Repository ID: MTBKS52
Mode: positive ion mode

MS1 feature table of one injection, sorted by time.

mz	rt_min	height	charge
182.958	6.62	1.1e1	-
143.040	6.62	7.9e0	-
143.959	6.66	1.3e1	-
129.958	6.69	6.1e0	-
137.964	6.70	6.1e0	-
102.020	6.71	1.7e1	-
110.024	6.71	2.0e1	-
154.990	6.73	2.5e1	-
111.986	6.73	2.3e1	-
102.097	6.73	6.1e0	-
199.988	6.74	7.1e0	-
115.973	6.76	1.2e1	-
100.516	6.77	1.6e1	-
112.522	6.77	7.1e0	-
112.021	6.79	3.2e1	-
149.026	6.79	7.1e0	-
130.012	6.81	2.2e1	-
115.965	6.81	1.3e1	-
303.876	6.82	1.1e1	-
149.963	6.82	6.6e0	-
143.043	6.82	1.1e1	-
153.021	6.82	6.2e0	-
111.525	6.83	8.7e0	-
158.005	6.86	3.9e1	-
112.968	6.86	1.4e1	-
143.965	6.86	1.1e1	-
241.879	6.86	1.1e1	-
100.013	6.86	6.1e0	-
111.987	6.87	2.4e1	-
169.977	6.87	1.8e1	-
139.984	6.87	1.1e1	-
303.872	6.89	8.1e0	-
156.969	6.92	1.4e1	-
184.988	6.93	9.3e0	-
102.096	6.93	6.0e0	-
117.967	6.95	8.2e0	-
112.022	6.96	3.9e1	-
102.022	6.96	1.9e1	-
115.972	6.96	1.6e1	-
241.887	6.97	1.0e1	-
182.977	6.98	1.8e1	-
111.519	6.98	6.1e0	-
236.941	6.99	1.0e1	-
112.519	7.00	8.1e0	-
140.963	7.00	6.8e0	-
177.053	7.01	6.8e0	-
111.990	7.02	2.5e1	-
557.139	7.02	1.8e1	-
144.985	7.03	7.0e0	-
497.110	7.04	3.8e1	-
139.988	7.04	1.4e1	-
329.061	7.04	7.1e0	-
176.970	7.04	7.1e0	-
102.018	7.05	1.3e1	-
143.038	7.06	6.1e0	-
113.018	7.08	6.1e0	-
112.019	7.09	3.5e1	-
114.973	7.09	9.0e0	-
139.996	7.09	1.5e1	-
258.882	7.09	1.5e1	-
131.975	7.09	9.1e0	-
115.967	7.11	1.5e1	-
529.132	7.13	2.5e1	-
112.967	7.13	1.1e1	-
167.143	7.14	1.2e1	-
111.525	7.14	1.0e1	-
102.097	7.14	6.1e0	-
361.276	7.15	8.1e0	-
107.093	7.15	7.1e0	-
360.261	7.16	4.8e1	-
307.079	7.16	3.6e1	-
384.131	7.16	1.7e1	-
385.138	7.17	4.4e1	1
679.397	7.17	2.9e1	-
159.121	7.17	1.7e1	-
135.120	7.17	1.5e1	-
143.044	7.17	9.1e0	-
681.370	7.18	4.3e1	-
213.146	7.18	3.1e1	-
177.127	7.18	2.8e1	-
267.061	7.18	2.7e1	-
424.140	7.18	2.5e1	-
159.117	7.18	2.1e1	-
235.163	7.18	2.0e1	-
236.165	7.18	9.1e0	-
346.239	7.19	2.1e1	-
139.996	7.19	1.4e1	-
154.988	7.20	1.6e1	-
241.878	7.20	1.1e1	-
107.087	7.20	7.1e0	-
297.209	7.20	7.1e0	-
557.136	7.20	2.7e1	-
141.962	7.21	4.4e1	-
102.019	7.22	1.4e1	-
497.118	7.23	3.6e1	-
141.001	7.23	8.3e0	-
143.966	7.24	1.4e1	-
113.016	7.24	7.2e0	-
112.023	7.26	3.0e1	-
147.971	7.26	8.1e0	-
111.990	7.27	2.3e1	-
115.969	7.27	1.7e1	-
100.018	7.27	7.7e0	-
143.045	7.28	1.0e1	-
659.096	7.28	8.1e0	-
127.968	7.28	7.1e0	-
159.967	7.30	1.5e1	-
115.971	7.31	1.9e1	-
102.019	7.31	1.7e1	-
139.987	7.31	1.6e1	-
154.993	7.32	1.9e1	-
141.963	7.34	4.7e1	-
117.938	7.34	9.9e0	-
140.966	7.34	9.8e0	-
171.993	7.36	1.6e1	-
111.991	7.37	2.6e1	-
112.523	7.37	6.1e0	-
113.016	7.38	6.1e0	-
142.994	7.39	7.1e0	-
145.932	7.41	1.6e1	-
111.527	7.41	1.2e1	-
143.043	7.41	8.1e0	-
114.968	7.42	1.2e1	-
129.963	7.42	7.1e0	-
117.968	7.42	6.7e0	-
111.987	7.43	2.5e1	-
117.933	7.43	1.1e1	-
126.965	7.43	6.5e0	-
142.965	7.44	7.1e0	-
149.953	7.45	7.1e0	-
141.966	7.47	4.7e1	-
169.977	7.47	1.6e1	-
110.022	7.49	2.1e1	-
130.013	7.49	1.9e1	-
156.973	7.49	1.3e1	-
143.964	7.49	1.1e1	-
139.995	7.50	1.6e1	-
241.882	7.50	1.5e1	-
114.976	7.51	1.5e1	-
102.022	7.52	1.5e1	-
111.522	7.52	1.1e1	-
165.985	7.52	8.1e0	-
323.065	7.53	1.6e1	-
165.126	7.54	2.6e1	-
139.990	7.54	1.7e1	-
123.122	7.54	8.1e0	-
362.276	7.55	3.1e1	-
612.259	7.55	2.3e1	-
130.016	7.55	1.8e1	-
294.124	7.55	1.0e1	-
158.005	7.56	3.6e1	-
324.082	7.56	6.1e0	-
186.958	7.57	4.3e1	-
159.972	7.57	1.3e1	-
296.220	7.58	4.0e1	-
137.966	7.59	9.1e0	-
111.988	7.59	2.0e1	-
112.521	7.60	6.1e0	-
387.153	7.61	4.5e1	-
177.127	7.61	3.6e1	-
348.259	7.61	2.7e1	-
685.402	7.62	4.2e1	-
159.118	7.62	4.0e1	-
376.290	7.62	3.5e1	-
213.144	7.62	3.1e1	-
362.270	7.62	3.0e1	-
186.953	7.65	4.5e1	-
112.964	7.65	1.0e1	-
100.512	7.66	1.4e1	-
165.128	7.66	1.2e1	-
182.976	7.68	2.0e1	-
169.981	7.68	1.4e1	-
105.073	7.68	1.0e1	-
130.009	7.69	1.9e1	-
121.106	7.69	1.0e1	-
271.074	7.70	4.7e1	-
268.076	7.71	2.9e1	-
119.089	7.71	2.2e1	-
137.138	7.71	1.8e1	-
171.996	7.71	1.4e1	-
198.150	7.71	1.0e1	-
114.972	7.71	8.1e0	-
749.221	7.71	6.1e0	-
480.229	7.71	6.1e0	-
273.073	7.72	2.2e1	-
133.105	7.72	2.1e1	-
310.082	7.72	1.9e1	-
277.086	7.72	1.2e1	-
123.089	7.72	1.1e1	-
467.256	7.72	7.1e0	-
143.046	7.73	7.1e0	-
112.521	7.74	8.1e0	-
100.515	7.75	1.6e1	-
145.934	7.75	1.2e1	-
113.015	7.76	8.1e0	-
117.938	7.76	6.5e0	-
102.015	7.77	1.1e1	-
102.097	7.77	6.1e0	-
141.965	7.78	4.8e1	-
112.023	7.80	2.7e1	-
